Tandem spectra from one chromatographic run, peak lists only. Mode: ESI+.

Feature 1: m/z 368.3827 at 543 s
104.881 | 49.1
140.924 | 57.9
152.959 | 42.1
184.879 | 75.5
239.762 | 47.4
282.277 | 98.3
306.045 | 54.4
320.104 | 47.4
324.323 | 100.0
325.327 | 77.2
327.182 | 80.7
336.123 | 68.4
338.092 | 42.1
349.033 | 36.8
365.142 | 77.2

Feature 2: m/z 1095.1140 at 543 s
119.916 | 36.4
151.924 | 32.2
211.181 | 27.1
226.951 | 100.0
227.966 | 32.9
243.942 | 38.6
262.114 | 27.1
285.993 | 32.2
304.966 | 32.2
339.880 | 38.6
368.088 | 29.3
369.192 | 33.6
413.213 | 30.0
422.868 | 30.0
465.211 | 27.9
485.884 | 27.1
542.129 | 32.2
609.892 | 28.6
616.115 | 32.2
762.223 | 29.3
1005.743 | 30.7
1093.234 | 58.6

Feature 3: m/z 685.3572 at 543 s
110.036 | 70.5
130.157 | 48.9
158.965 | 92.1
173.091 | 52.3
207.989 | 45.5
226.215 | 43.2
226.952 | 54.6
297.279 | 50.0
360.801 | 48.9
363.729 | 53.4
387.159 | 46.6
420.885 | 53.4
428.369 | 48.9
473.437 | 47.8
583.309 | 47.8
583.838 | 63.6
617.558 | 43.2
625.143 | 45.5
682.405 | 60.2
683.431 | 100.0
683.523 | 59.1
683.731 | 47.8

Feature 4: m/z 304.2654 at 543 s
120.081 | 13.3
137.017 | 7.6
186.971 | 4.2
209.107 | 10.0
212.234 | 100.0
213.068 | 4.2
213.241 | 11.5
232.113 | 8.8
289.172 | 7.9
290.171 | 10.6

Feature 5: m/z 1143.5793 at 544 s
135.015 | 33.8
138.142 | 34.6
188.121 | 42.9
219.175 | 70.7
226.275 | 45.9
226.951 | 56.4
291.094 | 39.1
324.108 | 43.6
359.181 | 34.6
362.925 | 36.1
368.210 | 33.8
405.842 | 35.3
430.911 | 100.0
463.307 | 39.1
469.914 | 35.3
541.121 | 42.1
543.137 | 36.1
582.867 | 39.1
670.520 | 48.9
865.517 | 51.9
991.035 | 34.6
1038.624 | 45.9

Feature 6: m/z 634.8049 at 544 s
145.042 | 24.8
158.962 | 59.9
159.973 | 16.7
184.979 | 17.1
202.895 | 21.2
208.009 | 15.8
218.920 | 15.8
226.950 | 100.0
228.956 | 19.8
245.172 | 15.8
267.043 | 17.1
283.251 | 18.5
289.155 | 15.8
294.933 | 19.8
304.886 | 19.4
309.273 | 17.1
310.324 | 18.9
312.329 | 17.6
497.401 | 16.2
550.490 | 20.3
564.379 | 20.3
598.878 | 17.1

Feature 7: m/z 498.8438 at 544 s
125.094 | 21.8
131.082 | 20.5
140.956 | 12.3
158.817 | 15.0
158.964 | 100.0
162.937 | 17.3
185.004 | 15.9
185.125 | 20.5
226.952 | 29.5
235.949 | 17.7
247.061 | 16.8
250.958 | 13.2
282.069 | 21.4
371.160 | 12.7
383.265 | 13.6
430.981 | 16.8
433.144 | 17.7
469.918 | 13.6
480.168 | 13.2
496.390 | 12.7
496.847 | 22.3
497.323 | 17.7

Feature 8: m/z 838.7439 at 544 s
154.832 | 6.5
158.963 | 16.6
187.151 | 8.8
218.935 | 6.5
226.951 | 100.0
227.960 | 8.5
251.176 | 6.2
265.122 | 6.2
265.962 | 7.5
292.182 | 7.2
294.946 | 6.7
352.899 | 6.4
362.928 | 17.8
363.922 | 6.2
364.933 | 7.1
405.277 | 7.5
424.900 | 6.4
430.913 | 9.6
498.904 | 6.8
648.428 | 6.2
705.624 | 7.2
794.669 | 5.8

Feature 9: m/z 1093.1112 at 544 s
158.959 | 68.2
226.947 | 81.0
262.043 | 61.9
265.958 | 77.8
301.107 | 100.0
320.866 | 61.9
329.237 | 69.8
336.922 | 69.8
362.743 | 74.6
377.084 | 66.6
430.920 | 87.3
430.952 | 65.1
447.911 | 65.1
539.447 | 69.8
555.783 | 69.8
592.797 | 66.6
615.132 | 68.2
670.495 | 63.5
671.516 | 69.8
693.586 | 63.5
739.521 | 69.8
901.731 | 79.4

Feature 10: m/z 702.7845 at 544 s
121.080 | 7.9
126.059 | 11.1
139.129 | 7.7
158.964 | 59.7
226.951 | 100.0
229.113 | 8.8
253.068 | 9.4
267.079 | 8.4
281.047 | 8.4
357.151 | 9.6
362.933 | 8.1
425.848 | 8.1
430.900 | 15.4
433.277 | 10.1
447.909 | 10.3
556.337 | 8.1
565.131 | 8.4
665.459 | 8.3
669.629 | 8.1
669.969 | 11.8
670.465 | 7.9
692.438 | 10.1

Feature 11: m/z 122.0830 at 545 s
105.956 | 13.4
106.065 | 90.3
107.073 | 100.0
107.106 | 25.4
120.092 | 33.6

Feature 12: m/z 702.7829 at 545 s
122.015 | 11.0
135.001 | 9.6
158.962 | 57.9
162.933 | 9.0
221.081 | 10.7
226.952 | 100.0
227.966 | 10.1
230.927 | 10.3
231.093 | 10.3
241.036 | 9.6
242.927 | 12.5
298.909 | 11.0
362.945 | 11.6
363.221 | 13.2
430.919 | 10.1
445.268 | 10.5
498.903 | 9.2
520.844 | 11.2
597.010 | 13.4
669.477 | 28.7
669.967 | 18.2
699.963 | 16.4

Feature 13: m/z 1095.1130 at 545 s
158.964 | 51.4
193.191 | 29.6
226.952 | 100.0
231.926 | 26.2
243.927 | 26.8
254.949 | 25.1
280.900 | 27.4
320.859 | 25.1
352.896 | 42.5
362.928 | 42.5
423.171 | 24.6
430.654 | 22.9
431.931 | 30.7
433.248 | 25.1
447.105 | 25.7
465.216 | 24.6
660.873 | 23.5
719.858 | 24.6
878.693 | 34.6
894.758 | 33.5
1062.178 | 29.6
1093.227 | 22.9

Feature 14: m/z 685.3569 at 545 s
130.091 | 45.1
158.963 | 74.3
226.951 | 100.0
253.886 | 48.7
265.965 | 31.0
298.279 | 31.9
299.255 | 33.6
304.973 | 31.9
311.939 | 36.3
315.955 | 40.7
329.035 | 45.1
348.178 | 43.4
371.148 | 35.4
387.269 | 38.9
447.353 | 35.4
463.757 | 39.8
465.220 | 35.4
535.037 | 50.4
617.345 | 36.3
619.523 | 35.4
621.421 | 32.7
643.487 | 40.7

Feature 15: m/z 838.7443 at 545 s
107.958 | 7.3
114.021 | 7.2
125.992 | 7.2
158.962 | 21.6
165.090 | 7.0
173.081 | 7.8
175.119 | 7.0
226.952 | 100.0
227.216 | 6.8
294.935 | 7.6
295.939 | 6.6
318.156 | 6.6
353.015 | 6.5
362.924 | 10.6
430.907 | 8.8
513.319 | 6.8
566.906 | 20.6
592.370 | 7.8
667.324 | 6.5
736.905 | 6.6
806.896 | 7.6
835.558 | 10.4

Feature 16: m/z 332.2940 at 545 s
119.082 | 25.1
174.125 | 27.6
233.079 | 13.5
240.267 | 100.0
263.320 | 22.1
300.151 | 27.0
303.138 | 15.3
315.178 | 27.0
322.126 | 28.8
330.245 | 16.0

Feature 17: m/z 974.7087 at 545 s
120.988 | 11.3
153.092 | 9.9
199.184 | 9.9
203.195 | 11.7
216.922 | 12.4
224.274 | 11.5
226.095 | 9.9
226.952 | 100.0
227.952 | 16.6
229.200 | 9.7
256.952 | 10.8
294.933 | 20.5
298.925 | 11.0
362.930 | 23.4
363.930 | 11.7
385.290 | 10.6
430.908 | 72.0
498.905 | 10.6
499.894 | 14.3
566.889 | 17.7
769.896 | 9.9
906.824 | 10.1

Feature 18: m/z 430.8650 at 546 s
95.087 | 34.3
97.010 | 12.9
109.109 | 12.9
144.148 | 20.0
158.913 | 23.8
158.964 | 40.9
159.966 | 18.1
178.905 | 11.9
197.078 | 17.1
213.007 | 23.8
226.071 | 11.9
226.951 | 22.4
249.897 | 18.6
286.266 | 18.1
310.139 | 15.7
311.292 | 100.0
311.746 | 21.4
312.101 | 14.3
312.294 | 38.6
314.306 | 20.0
332.143 | 12.4
429.316 | 30.0

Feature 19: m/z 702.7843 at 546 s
129.989 | 5.0
153.047 | 5.7
158.965 | 23.4
159.968 | 7.5
175.113 | 5.4
225.118 | 6.5
225.907 | 6.2
226.950 | 100.0
227.960 | 7.0
240.094 | 5.2
248.932 | 5.9
252.904 | 5.0
294.941 | 8.5
362.930 | 11.8
365.093 | 5.4
372.161 | 5.5
379.077 | 7.0
430.908 | 10.3
498.903 | 5.9
669.472 | 17.3
682.748 | 5.7
700.221 | 5.4

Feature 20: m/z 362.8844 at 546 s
117.071 | 34.0
142.178 | 5.3
158.964 | 100.0
159.966 | 40.4
187.132 | 47.9
189.141 | 35.1
212.235 | 41.5
226.948 | 79.8
227.063 | 21.3
227.132 | 16.0
243.154 | 46.8
269.302 | 48.9
276.221 | 23.4
288.144 | 30.9
312.139 | 53.2
321.155 | 38.3
324.352 | 53.2
360.130 | 53.2
361.357 | 42.6

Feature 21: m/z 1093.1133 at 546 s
174.937 | 22.9
216.924 | 33.3
226.952 | 100.0
265.962 | 25.1
301.117 | 21.3
319.126 | 22.9
325.690 | 22.9
329.244 | 21.9
339.206 | 20.8
357.283 | 20.8
362.930 | 47.5
372.181 | 26.2
401.959 | 24.6
460.916 | 23.5
465.894 | 21.9
479.196 | 27.3
497.100 | 21.9
498.899 | 23.5
608.433 | 25.7
634.858 | 23.5
734.875 | 23.5
932.272 | 22.4

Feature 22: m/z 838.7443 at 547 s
158.964 | 38.7
211.772 | 5.9
224.766 | 5.5
226.950 | 100.0
227.198 | 5.3
227.952 | 8.0
228.957 | 6.1
291.872 | 5.5
294.945 | 13.4
299.187 | 6.3
362.927 | 36.2
363.907 | 5.5
364.933 | 5.5
368.428 | 5.1
430.915 | 16.7
451.898 | 5.1
455.072 | 5.8
498.895 | 9.0
563.505 | 5.3
566.897 | 5.5
570.870 | 5.3
727.578 | 7.2

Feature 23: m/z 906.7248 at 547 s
158.964 | 26.9
168.110 | 9.9
217.222 | 12.8
219.135 | 9.7
226.951 | 100.0
226.985 | 12.4
242.918 | 9.9
270.974 | 17.9
283.260 | 9.9
299.052 | 9.7
312.076 | 11.0
336.937 | 12.6
362.922 | 28.9
376.721 | 12.1
430.917 | 63.4
465.207 | 15.0
479.161 | 10.6
566.887 | 10.2
634.874 | 15.2
662.414 | 9.9
677.237 | 9.9
896.182 | 10.6

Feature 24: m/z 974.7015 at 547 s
158.964 | 29.8
212.119 | 10.2
226.745 | 8.9
226.953 | 100.0
227.953 | 10.3
228.243 | 7.7
294.944 | 12.8
362.925 | 40.6
363.919 | 7.4
371.198 | 8.2
430.913 | 35.4
435.205 | 8.6
475.084 | 8.4
566.878 | 14.2
601.180 | 8.2
707.396 | 7.5
709.112 | 7.7
775.383 | 8.2
786.450 | 9.3
838.696 | 7.9
844.371 | 7.7
960.026 | 7.5

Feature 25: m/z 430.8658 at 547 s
109.096 | 5.9
121.100 | 15.7
131.021 | 15.4
158.964 | 57.5
158.986 | 8.1
177.110 | 11.7
186.942 | 16.5
210.049 | 12.5
220.067 | 1.8
226.158 | 8.4
226.954 | 30.8
228.956 | 9.5
290.996 | 17.2
298.272 | 3.7
301.066 | 9.5
311.297 | 100.0
312.298 | 23.4
313.237 | 11.0
313.315 | 9.5
429.312 | 19.4

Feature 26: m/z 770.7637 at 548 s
108.080 | 7.5
135.079 | 8.2
156.068 | 7.0
158.964 | 47.3
174.937 | 6.7
179.005 | 7.4
216.920 | 7.4
224.089 | 6.7
226.872 | 7.7
226.951 | 100.0
263.230 | 7.9
270.915 | 7.2
277.061 | 8.0
294.940 | 7.2
358.307 | 7.4
362.927 | 27.4
363.948 | 7.2
371.156 | 6.9
430.920 | 11.9
436.285 | 7.0
440.201 | 7.2
500.215 | 6.9

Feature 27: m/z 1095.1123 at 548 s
158.967 | 28.5
182.156 | 32.0
185.947 | 34.3
226.950 | 100.0
243.936 | 30.8
294.945 | 37.8
310.903 | 26.7
332.931 | 24.4
335.226 | 24.4
346.972 | 27.9
362.922 | 37.8
406.950 | 27.9
430.912 | 27.3
478.935 | 24.4
498.894 | 25.6
568.044 | 25.0
650.848 | 24.4
701.148 | 26.2
1037.688 | 29.1
1045.505 | 30.8
1081.876 | 26.2
1093.239 | 70.4

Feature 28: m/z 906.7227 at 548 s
123.114 | 12.7
135.005 | 11.7
158.964 | 52.9
203.931 | 13.0
226.951 | 100.0
227.955 | 26.5
228.995 | 12.0
229.043 | 13.2
248.116 | 10.7
265.978 | 14.0
276.131 | 12.2
285.855 | 11.2
294.945 | 15.0
362.928 | 60.3
405.185 | 11.5
430.913 | 58.0
540.881 | 12.2
556.830 | 11.2
565.131 | 11.5
570.604 | 10.9
701.096 | 11.2
792.489 | 10.9

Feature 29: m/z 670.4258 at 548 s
116.081 | 25.3
129.986 | 30.7
131.085 | 20.8
158.962 | 61.9
164.945 | 23.3
226.949 | 85.2
243.937 | 21.8
269.250 | 20.8
283.213 | 26.7
283.265 | 44.6
298.942 | 21.3
311.292 | 100.0
312.293 | 38.6
334.126 | 29.2
334.163 | 21.3
420.894 | 23.3
446.250 | 32.2
480.792 | 24.3
558.369 | 86.1
667.927 | 22.3
668.552 | 29.7
668.614 | 24.8

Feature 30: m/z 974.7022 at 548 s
97.950 | 8.7
120.988 | 10.8
158.910 | 8.9
158.965 | 13.8
160.964 | 9.6
165.021 | 11.2
226.949 | 100.0
258.204 | 8.7
281.922 | 8.1
294.936 | 13.0
309.127 | 8.1
362.926 | 50.8
401.919 | 8.5
430.910 | 55.7
430.977 | 8.5
431.704 | 8.7
471.106 | 8.3
491.044 | 8.3
498.901 | 12.2
558.809 | 8.3
585.426 | 10.4
806.523 | 9.1

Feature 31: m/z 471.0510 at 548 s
116.052 | 66.7
118.049 | 31.4
128.146 | 33.3
129.986 | 17.6
141.143 | 22.0
172.113 | 100.0
173.123 | 49.0
174.119 | 40.9
182.890 | 24.5
226.955 | 18.9
249.979 | 21.4
270.028 | 15.1
286.037 | 19.5
288.033 | 23.9
302.154 | 20.8
304.827 | 20.1
306.835 | 18.9
468.311 | 30.2
468.436 | 17.0
469.212 | 18.9
469.345 | 17.6
469.375 | 16.4

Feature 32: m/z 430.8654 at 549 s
113.010 | 30.3
123.876 | 3.2
158.878 | 20.0
158.961 | 81.3
184.887 | 6.5
219.147 | 21.9
224.062 | 18.7
224.760 | 7.7
224.799 | 14.8
226.954 | 49.7
249.149 | 20.0
271.111 | 28.4
309.270 | 27.7
311.293 | 100.0
312.292 | 47.8
312.991 | 12.3
313.299 | 29.7
398.186 | 29.0
428.394 | 22.6
429.231 | 15.5
429.321 | 70.3

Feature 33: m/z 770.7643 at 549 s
158.963 | 40.5
219.970 | 8.3
226.952 | 100.0
253.743 | 13.1
265.962 | 10.2
290.918 | 9.1
297.235 | 8.5
315.217 | 9.1
345.243 | 10.2
362.926 | 14.4
363.927 | 8.5
422.291 | 9.3
430.328 | 8.5
430.905 | 18.6
431.911 | 9.3
434.902 | 8.5
511.269 | 10.8
601.683 | 11.4
626.428 | 10.2
706.545 | 8.9
737.932 | 10.4
768.522 | 11.2

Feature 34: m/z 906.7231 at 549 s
114.951 | 20.2
158.965 | 71.6
203.059 | 16.5
226.952 | 100.0
227.958 | 20.2
228.948 | 17.7
284.300 | 21.4
300.055 | 19.8
362.926 | 76.6
363.016 | 21.0
363.943 | 23.5
378.907 | 16.9
430.909 | 42.0
444.244 | 21.8
498.910 | 18.9
565.112 | 17.3
566.885 | 19.3
575.210 | 18.1
765.926 | 20.2
781.898 | 20.6
839.031 | 19.3
903.549 | 20.2

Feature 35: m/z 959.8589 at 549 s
158.966 | 41.4
159.968 | 40.4
214.972 | 45.5
226.953 | 100.0
242.928 | 38.4
265.968 | 43.4
272.976 | 44.4
284.941 | 42.4
298.368 | 41.4
329.241 | 42.4
360.023 | 54.5
388.845 | 38.4
416.882 | 38.4
432.921 | 40.4
482.753 | 39.4
492.421 | 37.4
519.288 | 36.4
531.811 | 41.4
604.904 | 39.4
669.156 | 37.4
679.456 | 55.6
720.777 | 44.4

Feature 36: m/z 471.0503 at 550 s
115.959 | 20.6
116.051 | 41.8
129.986 | 21.2
172.116 | 100.0
172.221 | 9.5
173.126 | 29.6
180.931 | 8.5
184.877 | 23.3
197.967 | 26.5
218.070 | 21.2
227.951 | 20.1
267.883 | 16.4
311.293 | 11.6
356.069 | 22.2
469.326 | 21.2
469.380 | 15.9

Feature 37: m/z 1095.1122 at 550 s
158.963 | 52.7
203.150 | 36.9
226.956 | 39.0
227.952 | 41.1
252.066 | 55.8
264.924 | 48.4
295.152 | 39.0
322.866 | 39.0
352.892 | 60.0
365.108 | 40.0
420.898 | 53.7
430.923 | 51.6
470.333 | 62.1
479.170 | 42.1
514.880 | 42.1
542.827 | 47.4
549.977 | 41.1
583.867 | 37.9
861.044 | 43.2
904.321 | 46.3
1088.124 | 48.4
1093.234 | 100.0

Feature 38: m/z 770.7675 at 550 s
138.005 | 8.3
158.900 | 8.6
158.965 | 25.2
160.187 | 12.1
164.981 | 11.7
187.991 | 8.1
194.996 | 10.9
215.004 | 10.7
222.160 | 9.5
226.953 | 100.0
232.900 | 8.6
294.945 | 14.1
329.245 | 10.7
362.925 | 13.1
413.192 | 8.6
423.871 | 9.8
430.911 | 10.7
437.192 | 8.6
449.309 | 9.5
489.357 | 8.8
565.107 | 9.8
659.452 | 8.8

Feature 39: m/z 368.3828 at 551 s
121.108 | 100.0
123.882 | 18.0
177.166 | 31.2
184.882 | 68.8
301.232 | 49.2
309.120 | 54.1
310.339 | 72.1
315.726 | 68.8
317.000 | 55.7
324.331 | 62.3
336.149 | 47.5
366.194 | 78.7

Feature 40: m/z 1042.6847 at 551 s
103.081 | 24.0
158.962 | 23.1
226.950 | 100.0
227.953 | 17.5
270.257 | 18.3
271.974 | 20.1
273.259 | 15.7
286.135 | 17.0
295.943 | 17.0
362.926 | 41.9
379.899 | 16.2
430.913 | 42.8
431.914 | 30.6
446.887 | 15.3
598.636 | 17.5
620.782 | 17.5
624.407 | 17.0
634.904 | 17.0
715.555 | 16.6
777.064 | 17.5
825.025 | 16.2
1038.836 | 16.2

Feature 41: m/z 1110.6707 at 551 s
158.961 | 52.9
226.951 | 96.1
242.918 | 24.2
306.892 | 25.5
344.981 | 22.9
362.925 | 28.1
371.904 | 22.2
430.913 | 100.0
431.928 | 21.6
432.926 | 21.6
443.888 | 22.9
446.895 | 21.6
470.415 | 24.2
470.912 | 25.5
512.575 | 22.2
546.343 | 26.1
566.821 | 24.2
566.883 | 35.9
624.810 | 30.7
639.878 | 22.2
670.521 | 22.9
702.873 | 22.9

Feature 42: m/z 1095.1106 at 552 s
159.966 | 45.6
226.950 | 100.0
242.931 | 72.2
244.935 | 45.6
254.286 | 45.6
329.256 | 73.4
387.904 | 53.2
446.773 | 65.8
510.865 | 73.4
536.867 | 46.8
550.336 | 45.6
603.119 | 51.9
634.869 | 43.0
640.799 | 51.9
679.378 | 55.7
764.505 | 53.2
777.563 | 45.6
788.813 | 55.7
964.755 | 44.3
988.581 | 45.6
1060.980 | 46.8
1093.252 | 58.2

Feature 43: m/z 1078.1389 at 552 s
158.966 | 45.1
226.956 | 84.6
303.935 | 47.3
306.893 | 52.8
312.284 | 40.7
327.323 | 39.6
327.978 | 55.0
362.925 | 42.9
363.927 | 47.3
371.101 | 67.0
430.077 | 44.0
430.904 | 100.0
442.869 | 59.3
456.853 | 53.9
480.094 | 58.3
502.251 | 39.6
714.789 | 48.4
752.688 | 44.0
839.856 | 40.7
851.959 | 44.0
958.128 | 46.2
1052.098 | 45.1

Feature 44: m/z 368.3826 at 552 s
105.032 | 66.6
125.089 | 86.6
169.036 | 100.0
204.189 | 66.6
312.171 | 73.3
324.328 | 82.2
325.317 | 64.4
325.349 | 53.3
326.121 | 28.9
328.366 | 11.1
344.091 | 71.1
360.030 | 40.0
360.968 | 22.2

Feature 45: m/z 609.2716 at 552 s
129.986 | 73.7
165.055 | 79.0
221.049 | 77.2
234.921 | 94.8
254.016 | 100.0
283.257 | 77.2
299.063 | 66.7
305.234 | 75.5
318.050 | 63.2
352.036 | 66.7
373.064 | 64.9
408.730 | 75.5
463.205 | 70.2
508.160 | 64.9
539.258 | 73.7
539.373 | 66.7
566.281 | 79.0
586.997 | 73.7
589.367 | 82.5
600.360 | 64.9
606.589 | 68.4
607.226 | 66.7

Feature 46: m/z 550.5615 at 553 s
95.014 | 51.4
115.962 | 68.6
118.963 | 28.6
119.952 | 41.9
121.955 | 35.2
136.973 | 43.8
173.991 | 42.8
193.053 | 39.0
233.146 | 35.2
267.001 | 25.7
268.959 | 32.4
283.270 | 28.6
297.293 | 37.1
298.347 | 100.0
321.923 | 30.5
357.847 | 26.7
365.230 | 30.5
453.952 | 47.6
504.457 | 30.5
529.299 | 55.2
529.770 | 35.2
540.918 | 33.3

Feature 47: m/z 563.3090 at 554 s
101.040 | 54.0
115.073 | 49.4
158.963 | 100.0
218.926 | 50.6
226.951 | 46.0
231.051 | 46.0
281.297 | 33.3
282.283 | 70.1
292.301 | 51.7
299.769 | 26.4
310.065 | 49.4
357.159 | 49.4
373.160 | 34.5
375.200 | 44.8
440.251 | 49.4
487.320 | 26.4
521.226 | 49.4
524.776 | 31.0
542.612 | 66.7
542.998 | 37.9
543.304 | 58.6
561.319 | 39.1

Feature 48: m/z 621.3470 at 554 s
117.984 | 44.9
170.795 | 63.8
188.004 | 62.3
226.955 | 43.5
284.961 | 24.7
290.270 | 87.0
302.888 | 62.3
309.343 | 34.8
315.063 | 29.0
335.065 | 40.6
336.061 | 62.3
340.376 | 44.9
351.998 | 50.7
358.386 | 81.2
360.325 | 42.0
561.616 | 34.8
567.793 | 52.2
590.289 | 63.8
598.367 | 76.8
601.555 | 47.8
619.320 | 39.1
619.404 | 100.0

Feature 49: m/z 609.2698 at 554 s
134.998 | 63.6
135.116 | 61.0
140.959 | 50.6
183.941 | 53.2
213.940 | 49.3
254.117 | 49.3
255.229 | 59.7
281.949 | 53.2
329.240 | 50.6
332.161 | 61.0
339.345 | 58.4
400.978 | 61.0
463.317 | 62.3
465.786 | 57.1
557.309 | 57.1
585.334 | 85.7
586.653 | 100.0
586.996 | 72.7
587.339 | 84.4
587.411 | 50.6
607.324 | 53.2
609.263 | 59.7

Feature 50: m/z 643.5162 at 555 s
99.863 | 40.7
121.012 | 100.0
134.998 | 35.4
138.018 | 45.1
152.998 | 34.5
158.965 | 35.4
179.041 | 33.6
216.923 | 39.8
238.902 | 30.1
248.047 | 39.8
283.263 | 76.1
284.262 | 39.8
369.976 | 38.9
378.860 | 31.9
391.307 | 68.2
400.846 | 35.4
403.992 | 32.7
419.686 | 42.5
515.788 | 32.7
578.675 | 39.8
641.333 | 33.6
641.600 | 44.2

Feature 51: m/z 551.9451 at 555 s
117.960 | 100.0
119.955 | 52.9
121.957 | 33.3
154.899 | 35.3
171.062 | 51.0
186.074 | 39.2
195.035 | 39.2
200.952 | 50.0
219.215 | 44.1
247.950 | 39.2
248.910 | 39.2
250.955 | 29.4
255.226 | 34.3
259.991 | 35.3
270.905 | 28.4
282.815 | 33.3
300.151 | 36.3
450.017 | 32.3
468.875 | 36.3
484.079 | 26.5
545.951 | 33.3
548.055 | 35.3

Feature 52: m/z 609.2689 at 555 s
101.956 | 56.0
158.963 | 63.6
196.865 | 50.0
226.967 | 50.0
255.219 | 51.5
255.247 | 48.5
266.995 | 60.6
282.273 | 54.5
283.268 | 72.7
301.210 | 59.1
310.822 | 60.6
350.872 | 56.0
351.931 | 71.2
365.884 | 72.7
380.717 | 65.1
388.433 | 50.0
420.861 | 57.6
422.127 | 54.5
520.313 | 60.6
588.352 | 100.0
606.385 | 51.5
606.456 | 92.4

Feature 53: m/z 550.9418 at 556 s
115.959 | 100.0
117.956 | 71.9
123.125 | 80.7
136.004 | 68.4
153.060 | 79.0
193.058 | 52.6
211.039 | 52.6
226.131 | 73.7
234.920 | 82.5
258.844 | 59.6
279.901 | 79.0
310.149 | 57.9
311.296 | 63.1
368.974 | 61.4
433.981 | 87.7
462.977 | 52.6
471.374 | 52.6
502.679 | 59.6
517.298 | 54.4
528.292 | 75.4
545.989 | 61.4
548.363 | 64.9

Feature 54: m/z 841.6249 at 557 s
146.130 | 46.5
207.117 | 36.6
225.216 | 41.6
226.952 | 100.0
231.017 | 52.5
245.234 | 34.6
272.042 | 65.3
283.253 | 36.6
285.129 | 35.6
310.882 | 31.7
332.219 | 31.7
362.932 | 43.6
412.129 | 39.6
429.833 | 45.6
472.896 | 39.6
507.209 | 31.7
578.541 | 43.6
597.486 | 33.7
630.723 | 34.6
729.001 | 36.6
777.546 | 33.7
825.710 | 41.6

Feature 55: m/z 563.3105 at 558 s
110.977 | 100.0
153.126 | 66.1
163.150 | 58.5
176.959 | 64.2
184.890 | 86.9
233.921 | 83.0
242.122 | 96.3
264.283 | 62.3
289.284 | 69.8
324.789 | 75.5
337.101 | 71.7
339.183 | 83.0
449.325 | 79.3
487.320 | 60.4
490.726 | 77.4
504.202 | 62.3
529.303 | 92.5
560.282 | 73.6
560.810 | 75.5
561.263 | 71.7
561.395 | 64.2
561.410 | 73.6

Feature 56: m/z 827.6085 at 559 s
111.080 | 100.0
146.928 | 96.1
158.962 | 94.1
177.905 | 86.3
259.911 | 78.4
266.946 | 66.7
348.204 | 82.4
365.827 | 58.8
372.230 | 72.6
401.843 | 68.6
468.810 | 56.9
515.408 | 80.4
518.807 | 62.7
533.455 | 72.6
604.786 | 60.8
647.775 | 76.5
690.716 | 62.7
694.933 | 58.8
772.709 | 68.6
823.670 | 60.8
824.458 | 62.7
824.675 | 70.6

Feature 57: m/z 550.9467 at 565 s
96.855 | 29.8
115.961 | 66.9
117.962 | 100.0
119.959 | 30.5
135.971 | 31.8
143.108 | 29.8
188.037 | 29.8
197.130 | 32.4
222.988 | 33.8
266.832 | 34.4
300.945 | 35.8
319.931 | 35.8
319.979 | 34.4
331.121 | 33.1
356.331 | 29.8
387.426 | 33.1
394.038 | 31.1
415.306 | 35.8
438.716 | 34.4
438.916 | 38.4
454.934 | 75.5
470.782 | 31.8

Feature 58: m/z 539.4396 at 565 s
197.978 | 65.7
214.920 | 74.6
230.923 | 59.7
260.984 | 83.6
271.081 | 85.1
308.032 | 59.7
332.176 | 65.7
337.938 | 70.2
377.461 | 61.2
392.913 | 68.7
393.347 | 62.7
395.806 | 100.0
403.940 | 65.7
424.494 | 80.6
431.311 | 76.1
433.938 | 62.7
434.002 | 59.7
442.496 | 62.7
454.945 | 64.2
504.944 | 71.6
507.497 | 67.2
509.906 | 65.7

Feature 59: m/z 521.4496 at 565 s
109.105 | 76.3
136.075 | 69.5
150.967 | 84.8
167.042 | 71.2
204.901 | 71.2
217.916 | 78.0
227.927 | 66.1
250.007 | 67.8
262.900 | 81.3
267.069 | 69.5
288.979 | 76.3
297.241 | 81.3
312.955 | 67.8
313.110 | 81.3
315.177 | 59.3
321.922 | 98.3
329.349 | 100.0
340.945 | 79.6
377.834 | 72.9
433.935 | 64.4
439.976 | 76.3
449.979 | 79.6

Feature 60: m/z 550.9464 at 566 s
113.963 | 35.1
117.958 | 51.9
119.957 | 35.1
129.984 | 43.5
133.970 | 45.8
137.071 | 42.7
146.870 | 49.6
214.932 | 42.0
245.125 | 35.1
319.938 | 35.9
324.846 | 50.4
374.753 | 38.9
386.822 | 38.9
406.869 | 42.7
411.935 | 100.0
428.995 | 44.3
432.486 | 35.9
450.900 | 38.2
454.915 | 35.1
458.291 | 42.0
529.349 | 35.9
546.207 | 48.9

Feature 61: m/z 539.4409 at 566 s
149.944 | 57.7
163.150 | 61.5
177.980 | 66.7
228.911 | 59.0
238.956 | 60.3
246.920 | 62.8
249.878 | 59.0
275.919 | 65.4
287.881 | 69.2
321.928 | 100.0
326.808 | 57.7
340.005 | 62.8
347.795 | 60.3
347.821 | 83.3
374.903 | 74.4
395.483 | 79.5
399.182 | 70.5
401.432 | 70.5
406.873 | 68.0
413.888 | 57.7
424.463 | 61.5
433.931 | 59.0

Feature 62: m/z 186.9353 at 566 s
96.989 | 52.2
97.991 | 27.8
98.959 | 44.4
102.953 | 41.1
116.971 | 100.0
117.973 | 44.4
118.966 | 93.3
119.959 | 60.0
120.962 | 85.5
126.966 | 44.4
127.970 | 57.8
128.063 | 65.6
128.961 | 52.2
132.944 | 44.4
139.966 | 38.9
139.985 | 38.9
140.954 | 50.0
148.961 | 93.3
158.965 | 70.0
169.075 | 48.9
170.096 | 40.0
185.096 | 48.9

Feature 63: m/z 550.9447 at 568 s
115.964 | 100.0
117.960 | 81.2
127.145 | 35.3
144.081 | 42.8
146.937 | 39.1
173.990 | 42.1
214.905 | 39.1
247.947 | 39.8
266.998 | 37.6
277.097 | 36.1
290.938 | 34.6
304.271 | 42.8
322.044 | 41.4
359.415 | 35.3
363.148 | 37.6
372.845 | 44.4
381.937 | 39.1
385.463 | 41.4
394.461 | 37.6
414.852 | 35.3
431.943 | 39.8
545.895 | 35.3

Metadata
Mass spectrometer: maXis
Study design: Spectral library of NIH Natural Product Library compounds, each acquired as a single pure compound at 10 µM in methanol by LC-MS/MS. There is no biological comparison; the runs serve as reference spectra.
Preparation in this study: Compounds diluted from 10 mM DMSO stock to 10 µM in methanol; Kinetex C18 column, 7 min water-acetonitrile gradient with 0.1% formic acid; maXis qTOF, positive ESI, data-dependent MS/MS.
This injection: run type: standard; material: natural product library compound MLS000736497; method: Bruker maXis qTOF, positive ESI, C18 reversed phase LC-MS/MS
Title: NIH Natural Products Library
